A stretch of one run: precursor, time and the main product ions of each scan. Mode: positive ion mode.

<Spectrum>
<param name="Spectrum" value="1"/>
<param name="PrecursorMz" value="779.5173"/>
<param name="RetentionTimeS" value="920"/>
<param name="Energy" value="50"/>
<moz>472.3323 413.3877</moz>
<intensity>1000 998</intensity>
</Spectrum>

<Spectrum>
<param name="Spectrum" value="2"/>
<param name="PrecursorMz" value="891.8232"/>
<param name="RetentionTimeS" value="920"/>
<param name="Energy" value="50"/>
<moz>872.4896 767.4411 654.3544 645.7131 637.9812 522.3213</moz>
<intensity>759 875 1000 748 664 633</intensity>
</Spectrum>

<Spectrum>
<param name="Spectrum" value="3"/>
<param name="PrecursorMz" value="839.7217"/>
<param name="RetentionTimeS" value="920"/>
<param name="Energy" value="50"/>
<moz>425.7411 129.1023 120.0804 110.0712</moz>
<intensity>130 296 257 1000</intensity>
</Spectrum>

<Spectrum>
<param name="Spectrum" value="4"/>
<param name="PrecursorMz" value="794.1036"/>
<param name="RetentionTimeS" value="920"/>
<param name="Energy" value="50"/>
<moz>547.0331</moz>
<intensity>1000</intensity>
</Spectrum>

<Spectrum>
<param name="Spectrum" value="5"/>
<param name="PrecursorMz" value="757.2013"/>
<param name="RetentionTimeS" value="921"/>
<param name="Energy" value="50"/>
<moz>755.1496 710.3869 654.3607 553.3050</moz>
<intensity>639 422 1000 449</intensity>
</Spectrum>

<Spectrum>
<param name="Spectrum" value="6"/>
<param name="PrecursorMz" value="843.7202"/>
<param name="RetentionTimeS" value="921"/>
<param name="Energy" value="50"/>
<moz>772.9355 767.4518 749.4446 736.3998 672.3310 654.3570</moz>
<intensity>537 1000 498 509 443 713</intensity>
</Spectrum>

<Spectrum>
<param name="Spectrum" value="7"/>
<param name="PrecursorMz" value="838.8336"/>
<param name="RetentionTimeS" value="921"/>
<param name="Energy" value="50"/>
<moz>136.0763 129.1021 120.0809 110.0714</moz>
<intensity>223 274 492 1000</intensity>
</Spectrum>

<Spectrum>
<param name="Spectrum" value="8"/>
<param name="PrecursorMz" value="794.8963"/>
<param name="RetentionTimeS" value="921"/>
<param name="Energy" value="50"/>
<moz>376.1956 323.7380 192.8992 110.0714</moz>
<intensity>517 472 446 1000</intensity>
</Spectrum>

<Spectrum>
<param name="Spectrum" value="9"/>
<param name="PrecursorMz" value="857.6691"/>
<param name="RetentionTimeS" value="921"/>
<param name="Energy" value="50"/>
<moz>789.9870 672.4031</moz>
<intensity>1000 897</intensity>
</Spectrum>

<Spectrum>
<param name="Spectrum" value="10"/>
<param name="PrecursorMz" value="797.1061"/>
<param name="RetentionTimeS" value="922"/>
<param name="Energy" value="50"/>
<moz>768.4463 767.4381 749.4380 656.3708 655.3630 654.3552 553.3105 538.2252 524.2495 467.1898</moz>
<intensity>504 1000 445 327 471 871 586 436 398 422</intensity>
</Spectrum>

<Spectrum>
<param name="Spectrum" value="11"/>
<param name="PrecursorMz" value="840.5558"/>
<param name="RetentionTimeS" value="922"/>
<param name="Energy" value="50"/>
<moz>813.4268 772.4193 769.4587 767.4467 654.3604 637.3412 554.2832 553.3070 502.3463 441.1948</moz>
<intensity>543 533 420 873 1000 453 458 552 417 411</intensity>
</Spectrum>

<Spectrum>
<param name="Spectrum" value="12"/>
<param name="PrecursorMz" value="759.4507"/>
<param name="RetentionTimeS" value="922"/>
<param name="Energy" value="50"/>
<moz>3236.8394 1968.4049 767.4374 759.5113</moz>
<intensity>836 749 745 1000</intensity>
</Spectrum>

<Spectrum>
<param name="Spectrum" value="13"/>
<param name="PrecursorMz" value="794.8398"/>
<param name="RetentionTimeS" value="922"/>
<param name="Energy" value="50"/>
<moz>457.3787 405.4494 288.1068 247.9412 242.9557 110.0714 109.0373 84.0806</moz>
<intensity>394 363 359 341 343 1000 379 603</intensity>
</Spectrum>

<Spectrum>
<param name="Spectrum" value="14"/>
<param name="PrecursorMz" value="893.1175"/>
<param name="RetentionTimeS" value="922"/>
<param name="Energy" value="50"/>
<moz>841.4453 767.4429 655.3674 654.3556</moz>
<intensity>596 649 459 1000</intensity>
</Spectrum>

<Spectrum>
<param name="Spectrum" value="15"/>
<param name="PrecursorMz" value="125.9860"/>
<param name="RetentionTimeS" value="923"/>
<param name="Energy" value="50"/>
<moz>108.0444 93.7016 55.2449 50.6913</moz>
<intensity>1000 738 793 695</intensity>
</Spectrum>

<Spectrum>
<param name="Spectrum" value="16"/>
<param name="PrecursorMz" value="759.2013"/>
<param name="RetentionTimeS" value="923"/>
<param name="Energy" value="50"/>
<moz>426.2162</moz>
<intensity>1000</intensity>
</Spectrum>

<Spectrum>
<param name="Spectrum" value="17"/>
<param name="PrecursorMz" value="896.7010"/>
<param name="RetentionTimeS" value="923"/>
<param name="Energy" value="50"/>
<moz>821.4197 767.4496 683.3782 464.2053</moz>
<intensity>948 1000 862 792</intensity>
</Spectrum>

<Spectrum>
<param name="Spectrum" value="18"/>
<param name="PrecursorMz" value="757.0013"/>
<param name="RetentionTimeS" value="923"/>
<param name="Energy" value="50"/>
<moz>742.4083 672.3538 654.3620 553.3107 538.2267 479.2719</moz>
<intensity>707 656 1000 733 848 590</intensity>
</Spectrum>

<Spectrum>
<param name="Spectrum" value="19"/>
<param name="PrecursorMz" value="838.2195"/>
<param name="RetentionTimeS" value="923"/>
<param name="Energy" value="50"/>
<moz>756.6191 422.4518 292.6502 168.3928 152.3457 110.0715 94.4190</moz>
<intensity>503 431 395 403 497 1000 396</intensity>
</Spectrum>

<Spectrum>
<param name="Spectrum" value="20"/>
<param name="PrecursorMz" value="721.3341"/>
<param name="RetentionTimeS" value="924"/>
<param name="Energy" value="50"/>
<moz>684.1074 654.3542</moz>
<intensity>911 1000</intensity>
</Spectrum>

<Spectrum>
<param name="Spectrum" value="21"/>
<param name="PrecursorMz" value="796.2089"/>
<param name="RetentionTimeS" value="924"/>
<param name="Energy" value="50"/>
<moz>542.4341</moz>
<intensity>1000</intensity>
</Spectrum>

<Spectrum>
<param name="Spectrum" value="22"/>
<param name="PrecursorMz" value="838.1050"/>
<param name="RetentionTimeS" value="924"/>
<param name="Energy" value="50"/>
<moz>671.7440 605.6331 478.0346 395.2761 110.0718</moz>
<intensity>493 464 485 447 1000</intensity>
</Spectrum>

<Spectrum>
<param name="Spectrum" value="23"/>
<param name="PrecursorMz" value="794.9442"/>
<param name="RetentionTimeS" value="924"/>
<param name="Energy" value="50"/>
<moz>388.6778 250.8978 110.0718 84.0810</moz>
<intensity>586 682 1000 730</intensity>
</Spectrum>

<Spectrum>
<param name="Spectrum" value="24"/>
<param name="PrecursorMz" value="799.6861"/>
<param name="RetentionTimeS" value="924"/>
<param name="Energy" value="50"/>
<moz>796.6639 767.4384 654.3538 637.3274 442.9836</moz>
<intensity>463 545 1000 446 420</intensity>
</Spectrum>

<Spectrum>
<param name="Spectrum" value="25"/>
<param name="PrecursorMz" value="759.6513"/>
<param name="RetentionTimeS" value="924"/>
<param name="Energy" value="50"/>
<moz>2870.1509 1113.8843 958.4996 759.7740</moz>
<intensity>905 958 1000 835</intensity>
</Spectrum>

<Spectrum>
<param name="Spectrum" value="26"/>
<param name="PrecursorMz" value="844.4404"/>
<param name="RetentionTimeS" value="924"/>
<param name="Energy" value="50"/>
<moz>654.3543 544.2962 510.2967</moz>
<intensity>1000 440 386</intensity>
</Spectrum>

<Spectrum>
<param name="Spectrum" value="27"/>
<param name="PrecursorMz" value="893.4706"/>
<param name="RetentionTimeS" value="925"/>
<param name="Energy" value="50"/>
<moz>767.4460 656.3763 476.2618 435.6866</moz>
<intensity>1000 464 464 450</intensity>
</Spectrum>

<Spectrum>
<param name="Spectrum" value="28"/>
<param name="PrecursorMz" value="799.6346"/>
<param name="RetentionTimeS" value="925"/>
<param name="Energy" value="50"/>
<moz>767.4398 654.3626</moz>
<intensity>1000 971</intensity>
</Spectrum>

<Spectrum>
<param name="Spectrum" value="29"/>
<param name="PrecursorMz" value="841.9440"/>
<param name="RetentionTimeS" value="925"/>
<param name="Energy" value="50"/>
<moz>772.4130 768.4435 767.4374 751.9228 749.4630 655.3618 654.3548 554.2899 553.3129 467.1880</moz>
<intensity>276 313 994 272 251 530 1000 312 469 291</intensity>
</Spectrum>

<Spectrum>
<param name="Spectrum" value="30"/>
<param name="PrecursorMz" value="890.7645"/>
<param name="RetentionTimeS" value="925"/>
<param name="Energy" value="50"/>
<moz>866.5129 820.4877 775.4127 768.4459 767.4443 655.3622 654.3566 637.3300 553.3090 466.2767</moz>
<intensity>474 338 280 450 1000 340 820 312 493 270</intensity>
</Spectrum>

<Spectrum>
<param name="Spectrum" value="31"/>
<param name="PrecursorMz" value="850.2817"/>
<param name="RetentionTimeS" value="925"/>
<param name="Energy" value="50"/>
<moz>451.0587</moz>
<intensity>1000</intensity>
</Spectrum>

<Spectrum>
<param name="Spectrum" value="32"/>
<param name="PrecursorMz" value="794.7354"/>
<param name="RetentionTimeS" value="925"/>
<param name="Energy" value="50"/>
<moz>657.3370 521.7411 173.8723 120.0804 110.0718 86.0960 84.0805</moz>
<intensity>984 875 823 1000 922 956 785</intensity>
</Spectrum>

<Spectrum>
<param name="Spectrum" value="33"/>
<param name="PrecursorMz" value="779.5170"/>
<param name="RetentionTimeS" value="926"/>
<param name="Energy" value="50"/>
<moz>489.6516</moz>
<intensity>1000</intensity>
</Spectrum>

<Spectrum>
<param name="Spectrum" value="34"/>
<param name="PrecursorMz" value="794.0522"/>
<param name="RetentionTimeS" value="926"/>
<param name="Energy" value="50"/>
<moz>721.6533 648.8130 173.9905 160.9270 129.1024 120.0812 110.0714 97.8948 86.0965 84.0813</moz>
<intensity>511 458 500 444 487 744 1000 477 457 612</intensity>
</Spectrum>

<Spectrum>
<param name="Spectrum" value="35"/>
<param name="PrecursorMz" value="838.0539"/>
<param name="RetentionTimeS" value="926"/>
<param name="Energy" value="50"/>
<moz>836.0861 383.3776 383.3132 129.1024 110.0707</moz>
<intensity>429 376 387 453 1000</intensity>
</Spectrum>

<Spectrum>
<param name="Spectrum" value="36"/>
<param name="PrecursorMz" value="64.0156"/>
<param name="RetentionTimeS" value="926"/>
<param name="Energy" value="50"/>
<moz>60.6745 50.8592</moz>
<intensity>820 1000</intensity>
</Spectrum>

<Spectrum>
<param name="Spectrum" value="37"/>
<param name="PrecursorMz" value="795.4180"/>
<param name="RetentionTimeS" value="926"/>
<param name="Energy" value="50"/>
<moz>469.7286 447.6954 110.0714 86.0967</moz>
<intensity>405 460 1000 663</intensity>
</Spectrum>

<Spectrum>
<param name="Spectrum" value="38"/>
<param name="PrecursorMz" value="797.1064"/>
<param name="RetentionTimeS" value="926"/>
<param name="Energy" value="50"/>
<moz>791.4145 772.4240 767.4335 656.3601 655.3636 654.3593 637.3293 553.3065 538.2252 467.1882</moz>
<intensity>311 360 1000 326 382 662 352 339 307 309</intensity>
</Spectrum>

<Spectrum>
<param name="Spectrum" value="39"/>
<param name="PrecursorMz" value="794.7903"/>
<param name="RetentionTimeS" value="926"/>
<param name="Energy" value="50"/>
<moz>509.8032 321.1913 176.7894 130.8978 110.0713</moz>
<intensity>664 495 526 493 1000</intensity>
</Spectrum>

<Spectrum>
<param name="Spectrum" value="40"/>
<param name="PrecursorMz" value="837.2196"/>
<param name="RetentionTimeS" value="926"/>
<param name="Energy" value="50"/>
<moz>743.1883 582.2045 338.3772 314.0694 129.1028 120.0813 110.0712</moz>
<intensity>236 240 204 202 389 329 1000</intensity>
</Spectrum>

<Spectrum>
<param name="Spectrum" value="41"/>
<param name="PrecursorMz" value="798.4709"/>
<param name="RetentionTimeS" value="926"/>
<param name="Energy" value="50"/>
<moz>5400.8276 5061.8608 867.3170 799.1201 797.6659</moz>
<intensity>925 929 821 840 1000</intensity>
</Spectrum>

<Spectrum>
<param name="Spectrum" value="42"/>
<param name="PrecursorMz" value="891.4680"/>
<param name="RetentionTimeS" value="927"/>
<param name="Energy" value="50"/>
<moz>772.9208 768.4410 767.4476 749.4475 655.3621 654.3600 621.3472 524.2471 497.2141 467.1888</moz>
<intensity>370 630 1000 370 471 945 464 459 414 378</intensity>
</Spectrum>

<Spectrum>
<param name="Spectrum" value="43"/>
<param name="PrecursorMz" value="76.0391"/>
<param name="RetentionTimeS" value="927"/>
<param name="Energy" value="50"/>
<moz>76.0393 72.6189</moz>
<intensity>1000 531</intensity>
</Spectrum>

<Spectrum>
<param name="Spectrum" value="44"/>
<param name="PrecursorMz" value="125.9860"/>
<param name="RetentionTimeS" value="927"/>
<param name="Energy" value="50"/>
<moz>108.0445 84.9596 61.5256 49.6413 48.5598</moz>
<intensity>679 1000 469 433 451</intensity>
</Spectrum>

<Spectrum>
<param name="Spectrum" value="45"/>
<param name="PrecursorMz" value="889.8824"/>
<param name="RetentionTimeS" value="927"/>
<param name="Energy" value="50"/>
<moz>767.4537 656.8776 654.3611 554.2820 553.3094 478.2541 412.2077</moz>
<intensity>1000 517 708 474 688 462 444</intensity>
</Spectrum>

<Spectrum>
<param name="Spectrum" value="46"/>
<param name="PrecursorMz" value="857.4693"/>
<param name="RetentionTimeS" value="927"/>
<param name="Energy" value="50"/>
<moz>725.9422</moz>
<intensity>1000</intensity>
</Spectrum>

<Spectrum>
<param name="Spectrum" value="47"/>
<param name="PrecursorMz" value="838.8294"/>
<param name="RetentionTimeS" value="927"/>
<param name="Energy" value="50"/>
<moz>209.3825 129.1026 120.0809 110.0713</moz>
<intensity>204 453 517 1000</intensity>
</Spectrum>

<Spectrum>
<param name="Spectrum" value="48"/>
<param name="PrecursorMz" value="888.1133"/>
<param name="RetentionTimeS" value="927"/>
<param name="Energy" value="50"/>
<moz>707.9717 466.4601 307.2542 129.1023 115.0869 110.0714</moz>
<intensity>328 281 282 654 262 1000</intensity>
</Spectrum>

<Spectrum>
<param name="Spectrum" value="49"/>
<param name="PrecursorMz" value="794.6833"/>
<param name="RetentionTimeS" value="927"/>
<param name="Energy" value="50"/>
<moz>302.4612 270.0334 255.6321 244.5445 228.4254 109.9130 84.0808</moz>
<intensity>832 708 945 753 1000 800 986</intensity>
</Spectrum>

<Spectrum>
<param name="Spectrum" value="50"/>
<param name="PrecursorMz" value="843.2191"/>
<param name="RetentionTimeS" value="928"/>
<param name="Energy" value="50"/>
<moz>836.4325 679.3311 654.3586</moz>
<intensity>980 914 1000</intensity>
</Spectrum>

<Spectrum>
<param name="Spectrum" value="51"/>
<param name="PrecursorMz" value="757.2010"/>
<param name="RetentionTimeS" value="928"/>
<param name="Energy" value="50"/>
<moz>749.4423 737.3782 708.3441 654.3628 637.2933 553.3129 538.2294 525.2615 524.2421 467.1901</moz>
<intensity>471 403 384 1000 385 471 592 434 407 609</intensity>
</Spectrum>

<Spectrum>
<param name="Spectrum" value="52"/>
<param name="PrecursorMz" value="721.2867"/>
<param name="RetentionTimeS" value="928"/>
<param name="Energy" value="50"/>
<moz>575.3474 539.1016</moz>
<intensity>961 1000</intensity>
</Spectrum>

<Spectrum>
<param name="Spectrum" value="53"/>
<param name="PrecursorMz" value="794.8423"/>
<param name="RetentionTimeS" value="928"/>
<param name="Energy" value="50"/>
<moz>600.6398 598.3796 530.9617 446.2986 411.8447 141.1436 114.0651 110.0715 94.1330 84.0810</moz>
<intensity>755 627 733 645 752 633 624 1000 634 737</intensity>
</Spectrum>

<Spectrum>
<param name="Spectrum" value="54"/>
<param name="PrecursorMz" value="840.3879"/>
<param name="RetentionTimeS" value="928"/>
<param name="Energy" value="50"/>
<moz>761.4070 749.4363 696.1011 693.3817 654.3547 553.3182 468.8283 466.2802</moz>
<intensity>426 501 414 484 1000 530 438 410</intensity>
</Spectrum>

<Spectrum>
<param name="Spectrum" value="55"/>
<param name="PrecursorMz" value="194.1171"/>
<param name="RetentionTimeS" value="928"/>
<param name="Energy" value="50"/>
<moz>194.1178 135.0441 107.0492 58.0652 52.9090</moz>
<intensity>683 1000 340 277 176</intensity>
</Spectrum>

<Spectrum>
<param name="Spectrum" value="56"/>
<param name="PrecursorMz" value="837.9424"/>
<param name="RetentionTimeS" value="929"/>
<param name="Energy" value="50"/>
<moz>482.0768 470.8300 379.3526 369.9785 309.1428 304.3129 276.3047 110.0714</moz>
<intensity>590 567 547 541 600 489 552 1000</intensity>
</Spectrum>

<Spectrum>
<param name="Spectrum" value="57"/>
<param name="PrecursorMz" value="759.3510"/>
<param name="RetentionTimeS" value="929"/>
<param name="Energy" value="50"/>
<moz>678.5580 654.3612</moz>
<intensity>826 1000</intensity>
</Spectrum>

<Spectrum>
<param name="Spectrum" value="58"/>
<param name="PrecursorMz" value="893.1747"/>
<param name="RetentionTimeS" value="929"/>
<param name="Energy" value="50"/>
<moz>828.4477 767.4352</moz>
<intensity>873 1000</intensity>
</Spectrum>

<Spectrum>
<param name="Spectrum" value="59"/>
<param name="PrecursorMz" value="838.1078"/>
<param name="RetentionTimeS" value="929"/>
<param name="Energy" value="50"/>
<moz>427.6334 175.2892 162.5936 142.0936 117.8337 110.0715 109.4333 103.5985 96.2478</moz>
<intensity>510 590 439 494 495 1000 476 485 418</intensity>
</Spectrum>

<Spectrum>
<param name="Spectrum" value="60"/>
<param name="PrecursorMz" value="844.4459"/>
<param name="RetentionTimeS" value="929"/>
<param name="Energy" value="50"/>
<moz>767.4514 749.4262 658.3830 654.3589 437.2091</moz>
<intensity>726 602 569 1000 623</intensity>
</Spectrum>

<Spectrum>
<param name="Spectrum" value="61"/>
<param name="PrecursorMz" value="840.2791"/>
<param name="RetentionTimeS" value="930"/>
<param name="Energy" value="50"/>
<moz>1102.8041 1098.6416</moz>
<intensity>965 1000</intensity>
</Spectrum>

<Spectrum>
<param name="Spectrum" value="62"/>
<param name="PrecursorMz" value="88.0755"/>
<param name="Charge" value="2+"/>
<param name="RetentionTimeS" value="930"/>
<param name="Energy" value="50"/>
<moz>88.0756 71.0491 70.0649 56.8747 47.4930 44.3626 43.0179</moz>
<intensity>1000 115 523 94 113 86 213</intensity>
</Spectrum>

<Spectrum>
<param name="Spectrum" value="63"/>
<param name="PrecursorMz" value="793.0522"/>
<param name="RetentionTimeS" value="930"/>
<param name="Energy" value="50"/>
<moz>369.3571 275.4159 228.4312 100.6171</moz>
<intensity>649 720 1000 747</intensity>
</Spectrum>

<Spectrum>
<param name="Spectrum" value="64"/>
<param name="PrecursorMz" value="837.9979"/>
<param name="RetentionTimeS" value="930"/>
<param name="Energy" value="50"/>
<moz>552.7949 353.7101 240.2117 110.0714</moz>
<intensity>329 284 264 1000</intensity>
</Spectrum>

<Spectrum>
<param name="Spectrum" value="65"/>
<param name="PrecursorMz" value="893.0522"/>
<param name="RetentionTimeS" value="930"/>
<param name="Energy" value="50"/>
<moz>839.4341 830.7983 767.4432 656.3521 654.3594 553.3086</moz>
<intensity>538 577 1000 550 895 536</intensity>
</Spectrum>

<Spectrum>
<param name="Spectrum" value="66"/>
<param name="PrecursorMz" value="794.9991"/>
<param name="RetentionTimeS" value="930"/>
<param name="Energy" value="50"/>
<moz>683.6676 472.2956 462.8254 86.0958</moz>
<intensity>922 807 834 1000</intensity>
</Spectrum>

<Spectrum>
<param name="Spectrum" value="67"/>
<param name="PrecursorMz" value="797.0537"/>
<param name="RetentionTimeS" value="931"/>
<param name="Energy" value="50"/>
<moz>772.4336 768.4482 767.4351 693.3814 655.3616 654.3550 636.8495 553.3112 538.2278 467.1880</moz>
<intensity>312 493 1000 353 307 999 305 393 348 443</intensity>
</Spectrum>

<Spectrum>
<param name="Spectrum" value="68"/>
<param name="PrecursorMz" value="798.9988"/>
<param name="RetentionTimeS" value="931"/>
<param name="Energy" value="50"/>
<moz>797.0086 767.4478 727.3616 654.3599</moz>
<intensity>923 697 499 1000</intensity>
</Spectrum>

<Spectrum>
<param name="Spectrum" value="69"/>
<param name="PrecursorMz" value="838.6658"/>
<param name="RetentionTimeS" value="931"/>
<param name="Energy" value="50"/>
<moz>731.2419 129.1024 120.0809 110.0711</moz>
<intensity>188 384 469 1000</intensity>
</Spectrum>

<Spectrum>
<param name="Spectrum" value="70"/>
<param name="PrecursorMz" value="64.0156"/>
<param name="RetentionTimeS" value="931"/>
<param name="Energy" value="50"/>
<moz>49.9013</moz>
<intensity>1000</intensity>
</Spectrum>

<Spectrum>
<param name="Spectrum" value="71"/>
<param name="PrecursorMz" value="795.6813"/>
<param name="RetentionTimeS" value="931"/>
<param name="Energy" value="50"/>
<moz>782.1239 120.0804 110.0715 86.0965 84.0806</moz>
<intensity>336 457 1000 549 701</intensity>
</Spectrum>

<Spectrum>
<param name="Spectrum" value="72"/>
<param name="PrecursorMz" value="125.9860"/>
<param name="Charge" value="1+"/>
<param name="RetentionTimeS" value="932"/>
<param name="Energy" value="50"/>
<moz>108.0446 84.9601 66.1477 64.4454 46.4828 45.4522</moz>
<intensity>1000 615 507 586 536 473</intensity>
</Spectrum>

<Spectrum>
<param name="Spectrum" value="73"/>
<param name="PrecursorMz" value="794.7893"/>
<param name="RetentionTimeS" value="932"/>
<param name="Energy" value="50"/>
<moz>727.2175 443.3050 410.0460</moz>
<intensity>1000 852 818</intensity>
</Spectrum>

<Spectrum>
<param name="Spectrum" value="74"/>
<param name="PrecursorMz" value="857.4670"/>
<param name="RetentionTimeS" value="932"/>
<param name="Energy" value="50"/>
<moz>415.4205</moz>
<intensity>1000</intensity>
</Spectrum>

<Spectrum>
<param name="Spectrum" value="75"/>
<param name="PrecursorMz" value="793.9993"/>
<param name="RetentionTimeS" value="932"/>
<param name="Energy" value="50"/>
<moz>120.0815 110.0714 84.0809</moz>
<intensity>721 715 1000</intensity>
</Spectrum>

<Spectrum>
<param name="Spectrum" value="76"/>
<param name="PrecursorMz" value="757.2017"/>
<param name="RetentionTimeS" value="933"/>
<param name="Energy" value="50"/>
<moz>737.0681 655.3676 654.3585 553.3119 546.2637 484.2790 467.1869 412.2209</moz>
<intensity>225 399 1000 388 220 236 417 224</intensity>
</Spectrum>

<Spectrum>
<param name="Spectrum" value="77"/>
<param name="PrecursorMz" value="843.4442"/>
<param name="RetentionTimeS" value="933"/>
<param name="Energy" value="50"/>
<moz>840.2668 768.4372 767.4510 749.4314 654.3602 637.3210 606.3804 538.2188 527.8079</moz>
<intensity>621 488 1000 529 767 394 481 511 406</intensity>
</Spectrum>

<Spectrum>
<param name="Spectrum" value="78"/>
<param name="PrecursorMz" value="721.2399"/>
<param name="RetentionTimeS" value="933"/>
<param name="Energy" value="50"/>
<moz>5702.6279 2033.6305 852.3362 805.4177</moz>
<intensity>1000 813 875 789</intensity>
</Spectrum>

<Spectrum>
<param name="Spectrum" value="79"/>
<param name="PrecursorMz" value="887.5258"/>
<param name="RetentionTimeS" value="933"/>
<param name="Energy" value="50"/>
<moz>871.7203 821.9991 508.0616</moz>
<intensity>994 1000 911</intensity>
</Spectrum>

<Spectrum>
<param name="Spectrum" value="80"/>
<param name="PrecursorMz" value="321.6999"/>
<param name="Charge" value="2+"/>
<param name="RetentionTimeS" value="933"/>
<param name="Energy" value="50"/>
<moz>228.4225 226.1562 155.0456 133.3706 129.1025 127.0504 84.0806 82.0290 70.0653 70.0286</moz>
<intensity>238 292 264 228 1000 948 939 204 794 213</intensity>
</Spectrum>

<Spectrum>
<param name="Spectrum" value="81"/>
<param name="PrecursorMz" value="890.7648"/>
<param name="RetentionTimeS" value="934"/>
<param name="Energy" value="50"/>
<moz>866.5129 813.4233 772.9296 772.4318 768.4482 767.4422 654.3577 554.3007 553.3141 467.1915</moz>
<intensity>381 287 283 328 359 1000 963 283 413 364</intensity>
</Spectrum>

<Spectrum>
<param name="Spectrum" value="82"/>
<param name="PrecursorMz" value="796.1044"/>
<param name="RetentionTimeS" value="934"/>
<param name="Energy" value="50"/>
<moz>423.7071</moz>
<intensity>1000</intensity>
</Spectrum>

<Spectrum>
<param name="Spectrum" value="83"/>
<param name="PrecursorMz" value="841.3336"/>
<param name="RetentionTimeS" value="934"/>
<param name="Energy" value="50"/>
<moz>772.4232 768.4476 767.4409 749.4413 655.3605 654.3548 637.3283 553.3107 538.2299 467.1892</moz>
<intensity>372 413 963 519 490 1000 392 592 398 431</intensity>
</Spectrum>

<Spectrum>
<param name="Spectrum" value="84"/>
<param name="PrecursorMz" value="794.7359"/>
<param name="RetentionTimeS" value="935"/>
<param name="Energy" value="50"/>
<moz>217.1219 163.8729 159.2659 156.5281 116.4085 110.0715 101.7070</moz>
<intensity>512 486 578 597 513 1000 474</intensity>
</Spectrum>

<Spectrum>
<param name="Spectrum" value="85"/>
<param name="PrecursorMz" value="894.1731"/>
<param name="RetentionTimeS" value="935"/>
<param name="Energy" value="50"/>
<moz>839.4331 767.4518 654.3571</moz>
<intensity>595 546 1000</intensity>
</Spectrum>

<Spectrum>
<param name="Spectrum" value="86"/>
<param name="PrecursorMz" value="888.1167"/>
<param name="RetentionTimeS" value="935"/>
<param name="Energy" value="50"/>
<moz>471.6556 129.1024 120.0815 110.0716</moz>
<intensity>181 536 276 1000</intensity>
</Spectrum>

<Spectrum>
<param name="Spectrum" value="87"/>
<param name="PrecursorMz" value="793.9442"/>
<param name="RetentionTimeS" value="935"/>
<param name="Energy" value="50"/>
<moz>417.0709 343.6507 176.0830 110.0715 86.0964</moz>
<intensity>494 534 471 1000 513</intensity>
</Spectrum>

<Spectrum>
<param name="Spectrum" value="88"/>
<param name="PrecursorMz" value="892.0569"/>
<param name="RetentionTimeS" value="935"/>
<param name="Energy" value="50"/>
<moz>767.4496 654.3672 644.3498 501.0570 494.6736 453.7637</moz>
<intensity>1000 764 590 583 652 584</intensity>
</Spectrum>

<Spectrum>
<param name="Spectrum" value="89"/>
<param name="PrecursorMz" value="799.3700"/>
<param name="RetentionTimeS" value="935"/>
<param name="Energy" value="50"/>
<moz>767.4457 726.4024 655.3472 654.3662 595.2838 527.2582</moz>
<intensity>384 380 610 1000 361 332</intensity>
</Spectrum>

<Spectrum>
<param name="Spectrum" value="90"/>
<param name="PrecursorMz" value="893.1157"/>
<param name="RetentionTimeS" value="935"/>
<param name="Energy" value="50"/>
<moz>885.4697 867.5078 866.2087 792.4391 767.4397 654.3623 553.3051</moz>
<intensity>464 507 583 475 1000 909 466</intensity>
</Spectrum>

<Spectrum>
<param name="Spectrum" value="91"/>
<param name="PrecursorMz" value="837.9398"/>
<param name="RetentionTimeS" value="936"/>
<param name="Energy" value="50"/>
<moz>398.2197 347.8681 120.0806 110.0715</moz>
<intensity>377 394 410 1000</intensity>
</Spectrum>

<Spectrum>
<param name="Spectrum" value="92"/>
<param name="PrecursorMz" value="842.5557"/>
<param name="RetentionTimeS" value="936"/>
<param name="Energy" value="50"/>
<moz>820.4744 767.4437 749.4327 748.3770 654.3673 482.5253 419.0062</moz>
<intensity>522 1000 749 570 615 431 512</intensity>
</Spectrum>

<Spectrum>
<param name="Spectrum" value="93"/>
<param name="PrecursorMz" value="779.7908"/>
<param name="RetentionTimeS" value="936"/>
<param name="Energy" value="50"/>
<moz>762.6603</moz>
<intensity>1000</intensity>
</Spectrum>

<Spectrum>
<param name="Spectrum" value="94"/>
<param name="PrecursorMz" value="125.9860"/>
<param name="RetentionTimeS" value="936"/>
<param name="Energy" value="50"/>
<moz>117.9089 108.0448 84.9600 74.0785 45.0471</moz>
<intensity>473 1000 537 411 464</intensity>
</Spectrum>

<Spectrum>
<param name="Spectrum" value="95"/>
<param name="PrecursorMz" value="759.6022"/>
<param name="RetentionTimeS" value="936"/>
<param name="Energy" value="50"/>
<moz>444.2156</moz>
<intensity>1000</intensity>
</Spectrum>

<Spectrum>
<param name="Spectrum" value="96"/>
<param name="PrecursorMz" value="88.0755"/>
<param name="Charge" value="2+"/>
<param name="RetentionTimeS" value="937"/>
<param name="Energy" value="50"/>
<moz>152.3477 124.2176 88.0755 78.2418 70.0651 46.1973 43.0176</moz>
<intensity>86 84 1000 75 576 86 101</intensity>
</Spectrum>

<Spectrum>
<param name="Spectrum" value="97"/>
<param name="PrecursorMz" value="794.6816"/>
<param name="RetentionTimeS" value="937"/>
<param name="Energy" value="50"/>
<moz>584.2689 217.8142 110.0716 94.0929 84.0810</moz>
<intensity>569 478 1000 469 731</intensity>
</Spectrum>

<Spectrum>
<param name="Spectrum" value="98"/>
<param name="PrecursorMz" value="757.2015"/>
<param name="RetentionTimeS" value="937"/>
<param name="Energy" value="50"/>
<moz>654.3619 637.3323 593.3363 553.3089 538.2261</moz>
<intensity>1000 542 257 443 302</intensity>
</Spectrum>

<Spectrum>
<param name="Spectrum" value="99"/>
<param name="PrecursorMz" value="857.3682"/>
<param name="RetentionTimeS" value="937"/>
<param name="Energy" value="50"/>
<moz>832.3821 554.3126</moz>
<intensity>1000 977</intensity>
</Spectrum>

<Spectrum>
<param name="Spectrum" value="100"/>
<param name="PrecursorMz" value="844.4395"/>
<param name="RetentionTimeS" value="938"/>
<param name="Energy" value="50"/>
<moz>658.3381</moz>
<intensity>1000</intensity>
</Spectrum>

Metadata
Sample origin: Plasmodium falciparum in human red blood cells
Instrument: Thermo Orbitrap Exploris 240
Sample: time: 8 h; treatment: vehicle (DMSO); health: infected; strain: PfD7-GFP; material: red blood cells; chromatography: HILIC; Atlantis Premier BEH Z-HILIC (100 x 2.1mm, 1.7um)
Project: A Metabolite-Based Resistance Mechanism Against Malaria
